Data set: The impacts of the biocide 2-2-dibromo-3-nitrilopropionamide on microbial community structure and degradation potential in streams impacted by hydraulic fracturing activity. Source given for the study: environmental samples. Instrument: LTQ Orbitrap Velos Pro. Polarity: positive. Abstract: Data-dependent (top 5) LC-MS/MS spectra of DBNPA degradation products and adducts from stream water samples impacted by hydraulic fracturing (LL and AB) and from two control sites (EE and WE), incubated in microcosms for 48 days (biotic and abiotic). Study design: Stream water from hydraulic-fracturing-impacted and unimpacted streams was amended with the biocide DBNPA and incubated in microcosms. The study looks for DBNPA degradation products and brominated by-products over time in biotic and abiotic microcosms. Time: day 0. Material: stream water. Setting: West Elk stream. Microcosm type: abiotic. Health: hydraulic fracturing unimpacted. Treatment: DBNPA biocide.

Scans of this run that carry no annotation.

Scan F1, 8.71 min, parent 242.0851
"114.091","34" "196.108","6" "206.118","11" "210.149","16" "212.103","14" "224.092","5" "224.128","100" "225.131","13"

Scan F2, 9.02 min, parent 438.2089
"226.074","9" "227.070","17" "238.146","4" "300.111","35" "301.107","100" "346.165","4" "393.154","7"

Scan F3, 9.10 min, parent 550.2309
"163.060","8" "271.081","8" "289.092","11" "325.113","100" "532.224","16"

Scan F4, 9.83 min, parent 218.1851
"130.086","17" "131.002","5" "143.014","5" "145.030","10" "156.102","10" "163.038","7" "171.045","8" "173.129","4"
"187.040","7" "191.049","8" "199.040","12" "201.044","100" "201.065","6" "201.123","11" "202.107","46" "205.048","4"

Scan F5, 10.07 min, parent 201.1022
"68.939","5" "86.060","14" "108.044","50" "111.009","48" "120.014","22" "127.087","6" "137.071","8" "141.066","12"
"144.867","9" "145.019","7" "146.974","8" "147.023","8" "153.066","8" "153.102","7" "155.082","30" "155.118","39"
"157.990","5" "158.118","11" "162.877","9" "163.029","6" "165.033","25" "166.125","5" "173.023","10" "173.092","51"
"173.129","100" "174.033","98" "182.883","12" "182.974","5" "183.076","42" "183.113","100" "183.149","10" "184.076","5"
"184.097","14" "184.134","7" "192.044","33" "201.102","91"

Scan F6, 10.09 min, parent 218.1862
"58.065","12" "67.886","7" "83.009","6" "92.911","6" "111.009","100" "115.897","7" "118.142","7" "119.951","6"
"120.014","26" "143.055","6" "146.031","7" "146.974","29" "155.145","7" "164.985","23" "169.967","8" "170.974","24"
"171.998","12" "172.989","8" "175.856","13" "175.928","6" "181.002","21" "183.859","7" "187.960","33" "187.977","49"
"190.072","7" "199.977","11" "200.128","12" "200.968","7" "200.985","11" "201.132","22" "208.770","6" "208.929","7"
"208.977","6" "214.827","6" "216.166","6"

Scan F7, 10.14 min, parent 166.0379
"97.942","5" "111.009","56" "120.014","10" "120.081","52" "137.107","5" "140.956","7" "142.953","12" "146.974","7"
"147.978","4" "148.906","100" "149.027","4" "150.961","6" "155.961","76" "156.961","34"

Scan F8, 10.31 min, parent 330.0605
"111.009","46" "146.974","4" "164.985","5" "226.003","9" "243.171","11" "256.014","47" "270.030","100" "274.025","36"
"293.943","4" "300.040","61" "312.040","6" "312.192","4" "312.203","5"

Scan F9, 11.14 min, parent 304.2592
"113.101","5" "157.108","12" "162.862","5" "175.119","76" "201.124","19" "226.119","5" "229.118","45" "231.170","51"
"240.134","8" "244.131","5" "245.114","12" "257.186","85" "258.098","5" "258.190","47" "260.054","39" "260.107","46"
"260.145","6" "262.858","15" "267.171","15" "268.128","6" "268.140","10" "268.175","12" "269.124","16" "275.961","5"
"276.097","5" "280.868","11" "286.100","7" "286.151","100" "286.177","5" "286.790","8" "287.102","6" "287.135","95"
"287.162","10" "294.261","4" "295.142","4" "295.166","4"

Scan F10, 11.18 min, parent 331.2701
"196.133","8" "209.165","9" "214.144","11" "226.144","5" "227.176","7" "244.154","29" "258.181","6" "285.145","14"
"287.090","5" "312.265","10" "313.140","6" "313.172","4" "313.186","7" "313.212","15" "314.177","100"

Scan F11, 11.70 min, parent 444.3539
"242.139","5" "244.129","9" "300.073","5" "331.160","6" "355.198","6" "357.238","54" "367.234","5" "369.213","5"
"371.265","100" "383.301","6" "425.276","4" "426.197","7" "426.234","5" "426.280","10" "426.297","12" "427.004","5"
"427.263","14"

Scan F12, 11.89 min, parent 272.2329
"100.076","8" "128.143","18" "129.147","6" "184.097","4" "200.091","5" "214.144","14" "228.123","22" "229.981","5"
"238.200","4" "245.128","5" "255.134","45" "255.171","9" "255.207","9" "256.118","20" "256.174","100" "256.211","7"

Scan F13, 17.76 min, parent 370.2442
"95.899","4" "97.036","5" "159.052","6" "159.891","5" "160.141","5" "210.149","7" "212.884","5" "225.160","8"
"226.144","11" "226.159","19" "241.156","5" "243.170","9" "243.185","10" "252.875","5" "257.231","5" "273.875","5"
"305.831","4" "325.045","8" "325.187","20" "335.197","11" "338.216","31" "352.065","18" "352.161","31" "352.223","41"
"353.052","7" "353.208","100" "354.226","8" "370.249","21"

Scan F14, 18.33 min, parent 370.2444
"91.953","5" "92.036","5" "96.075","6" "99.083","5" "99.885","5" "146.866","6" "158.067","10" "168.836","6"
"168.923","6" "170.877","6" "185.982","5" "191.118","6" "208.134","8" "210.149","7" "225.160","10" "226.144","12"
"226.159","12" "236.192","5" "243.185","11" "270.084","5" "275.010","5" "290.112","8" "321.046","6" "325.045","13"
"325.187","20" "328.052","8" "335.196","9" "338.216","30" "352.065","13" "352.160","26" "352.223","36" "352.296","9"
"353.208","100" "353.256","8" "354.227","7" "370.248","15"

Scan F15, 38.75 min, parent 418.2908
"106.919","6" "112.150","7" "137.924","7" "143.063","6" "147.048","6" "166.142","7" "182.132","7" "203.913","6"
"223.144","29" "224.128","29" "230.138","7" "238.108","20" "241.155","70" "242.139","24" "245.186","23" "253.155","30"
"255.134","15" "255.170","14" "256.117","12" "256.155","12" "259.165","20" "259.201","21" "267.135","10" "277.175","17"
"286.192","8" "310.255","8" "329.210","12" "351.192","21" "357.200","14" "365.207","10" "369.203","11" "383.181","18"
"383.217","18" "396.412","8" "401.192","100" "401.230","28"

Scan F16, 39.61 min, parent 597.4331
"210.150","5" "244.204","7" "336.231","11" "337.215","20" "354.241","26" "452.363","4" "453.347","12" "470.373","30"
"471.377","5" "562.401","20" "563.382","11" "579.428","23" "580.411","97" "581.415","24" "597.437","100"

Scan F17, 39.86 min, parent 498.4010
"244.204","6" "255.172","5" "337.214","9" "354.241","11" "371.304","9" "452.334","8" "453.346","100" "470.372","8"
"480.294","8" "480.356","19" "481.341","77"

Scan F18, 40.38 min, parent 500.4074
"337.211","6" "338.215","13" "354.239","4" "355.241","9" "356.226","6" "382.233","5" "383.237","14" "427.263","4"
"438.315","5" "444.290","6" "446.284","5" "455.294","5" "456.326","15" "464.295","18" "482.305","100" "483.291","6"

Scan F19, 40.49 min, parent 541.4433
"244.202","9" "298.176","8" "337.212","15" "354.238","22" "355.242","7" "382.233","6" "383.237","5" "414.307","10"
"450.315","10" "453.344","20" "455.319","19" "457.335","5" "466.311","10" "467.317","4" "468.325","7" "485.329","9"
"486.336","31" "496.321","6" "497.352","6" "523.334","44" "524.343","100"

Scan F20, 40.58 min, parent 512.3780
"241.155","5" "268.166","11" "272.197","8" "337.213","13" "354.240","10" "382.234","19" "396.213","5" "467.324","8"
"468.273","4" "468.307","19" "469.302","12" "477.271","12" "479.287","4" "494.371","12" "495.281","100" "495.318","19"
"495.378","6"

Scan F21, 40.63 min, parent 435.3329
"182.155","5" "209.166","35" "210.150","23" "226.193","49" "227.196","10" "228.161","7" "309.256","5" "335.247","8"
"336.230","100" "337.234","27" "417.326","30" "418.329","11" "435.336","68"

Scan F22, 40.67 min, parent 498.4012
"337.214","11" "354.242","7" "382.236","9" "437.313","4" "445.284","9" "455.324","8" "463.294","21" "481.304","100"
"482.288","5"

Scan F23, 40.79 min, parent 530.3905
"451.330","81" "485.335","100" "512.283","15"

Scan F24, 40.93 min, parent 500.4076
"337.213","5" "338.216","12" "355.243","5" "356.226","4" "369.222","5" "383.237","11" "386.320","5" "438.316","7"
"446.285","7" "456.326","12" "464.295","22" "482.306","100" "483.292","6"

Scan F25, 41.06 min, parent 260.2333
"214.180","27" "228.123","5" "228.159","100" "242.139","13" "243.142","7"

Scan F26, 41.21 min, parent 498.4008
"224.128","4" "241.156","4" "337.214","10" "351.193","5" "354.240","11" "355.225","7" "382.236","11" "437.314","5"
"445.283","8" "454.349","6" "455.325","8" "463.293","24" "481.304","100" "482.288","6" "482.346","4"

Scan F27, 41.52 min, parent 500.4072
"210.149","4" "258.217","4" "273.200","4" "337.212","12" "338.215","22" "354.239","8" "355.241","14" "356.226","9"
"359.274","8" "368.255","9" "369.258","25" "382.233","5" "383.237","18" "427.264","4" "438.316","5" "444.289","5"
"446.284","7" "455.294","5" "456.327","12" "464.295","21" "469.311","7" "482.306","100" "482.341","22" "483.291","7"
"483.344","9"

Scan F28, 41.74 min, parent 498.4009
"272.198","4" "336.229","4" "337.213","13" "351.193","4" "354.240","12" "355.224","5" "368.220","6" "368.257","5"
"372.251","5" "382.236","10" "445.283","9" "455.324","8" "463.294","20" "481.304","100" "481.340","8" "482.288","7"
"482.343","12"

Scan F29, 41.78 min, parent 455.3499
"209.165","21" "210.149","6" "210.168","20" "211.152","5" "226.191","7" "227.195","7" "327.284","4" "336.228","8"
"337.231","21" "418.326","7" "436.336","83" "437.339","6" "455.349","100"

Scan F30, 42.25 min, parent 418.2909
"192.138","14" "193.142","7" "209.165","36" "210.149","8" "210.168","33" "211.152","5" "226.191","9" "227.195","5"
"301.191","6" "309.254","12" "310.257","29" "318.217","4" "318.237","7" "319.221","6" "335.244","39" "336.248","100"
"396.310","5" "399.312","8" "400.315","14" "409.773","9"

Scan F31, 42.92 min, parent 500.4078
"337.213","6" "338.216","16" "355.241","9" "356.226","8" "383.237","13" "386.322","5" "427.263","6" "438.316","6"
"444.290","6" "446.285","11" "455.295","5" "456.326","14" "464.295","26" "482.306","100" "482.343","29" "483.292","6"

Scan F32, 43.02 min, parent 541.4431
"294.983","5" "323.763","6" "333.755","5" "337.213","12" "354.239","10" "355.242","11" "356.248","7" "382.234","6"
"383.237","14" "389.298","5" "426.261","11" "426.297","11" "427.324","6" "441.317","7" "448.300","6" "450.316","17"
"452.334","8" "453.344","100" "455.319","40" "457.304","13" "457.333","9" "465.308","13" "466.311","18" "468.327","10"
"470.368","18" "483.318","37" "485.330","26" "486.337","45" "495.371","5" "496.325","9" "496.353","6" "497.352","9"
"523.331","57" "523.389","19" "524.346","18" "528.095","5"

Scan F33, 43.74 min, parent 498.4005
"147.172","5" "178.048","6" "209.165","9" "244.204","13" "252.252","6" "255.171","8" "281.736","6" "289.145","5"
"303.159","6" "318.696","6" "336.225","10" "337.212","23" "353.210","7" "354.211","8" "354.241","24" "355.227","10"
"355.243","10" "361.172","5" "371.267","7" "371.302","8" "428.181","5" "452.333","33" "453.345","46" "466.681","6"
"470.374","9" "480.293","51" "480.330","61" "480.387","13" "481.279","8" "481.340","100" "481.379","10" "498.404","39"

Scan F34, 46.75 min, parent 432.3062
"122.934","4" "127.060","4" "132.980","5" "156.082","4" "172.012","5" "180.906","5" "198.986","5" "208.954","13"
"210.950","22" "215.086","4" "231.255","4" "263.977","5" "305.083","5" "314.830","4" "318.922","22" "320.919","100"
"321.923","7" "322.916","85" "323.731","4" "333.198","8" "334.293","4" "336.668","5" "342.684","5" "351.216","8"
"369.228","10" "386.237","16" "414.194","12" "414.231","21"

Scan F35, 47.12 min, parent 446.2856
"148.832","4" "158.154","4" "176.957","5" "306.337","4" "313.295","5" "321.958","4" "348.043","6" "383.209","5"
"385.232","11" "386.238","12" "387.250","8" "388.252","45" "401.191","14" "401.228","100" "428.240","5" "429.004","8"
"430.088","36" "437.332","11"

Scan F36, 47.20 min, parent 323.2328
"98.096","16" "99.100","6" "178.159","19" "179.162","13" "195.186","15" "196.189","10" "226.144","24" "227.147","23"
"289.199","4" "305.222","6" "306.226","100" "323.233","31"

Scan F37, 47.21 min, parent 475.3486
"387.212","5" "387.249","100" "399.213","6" "412.181","4" "417.223","12" "430.189","8" "457.238","18"

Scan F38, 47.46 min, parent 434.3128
"208.953","8" "209.165","22" "210.148","7" "210.951","16" "224.148","10" "225.131","6" "226.191","7" "239.110","7"
"241.155","12" "242.158","18" "256.173","13" "260.169","6" "270.191","5" "274.185","9" "278.180","8" "292.196","8"
"310.235","5" "318.225","5" "320.919","26" "321.923","12" "322.916","63" "323.919","7" "324.914","22" "326.280","13"
"336.228","7" "337.213","13" "352.194","7" "366.174","9" "372.222","9" "384.184","7" "388.250","5" "398.202","8"
"407.048","5" "416.211","100" "416.253","7" "428.434","5"

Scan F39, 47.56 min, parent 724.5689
"611.383","6" "677.498","6" "678.503","63" "680.486","5" "688.448","17" "706.458","100" "706.500","44"

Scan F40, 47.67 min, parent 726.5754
"581.412","4" "584.461","6" "595.393","5" "609.408","8" "664.485","6" "672.455","6" "682.498","22" "690.467","29"
"708.477","100"
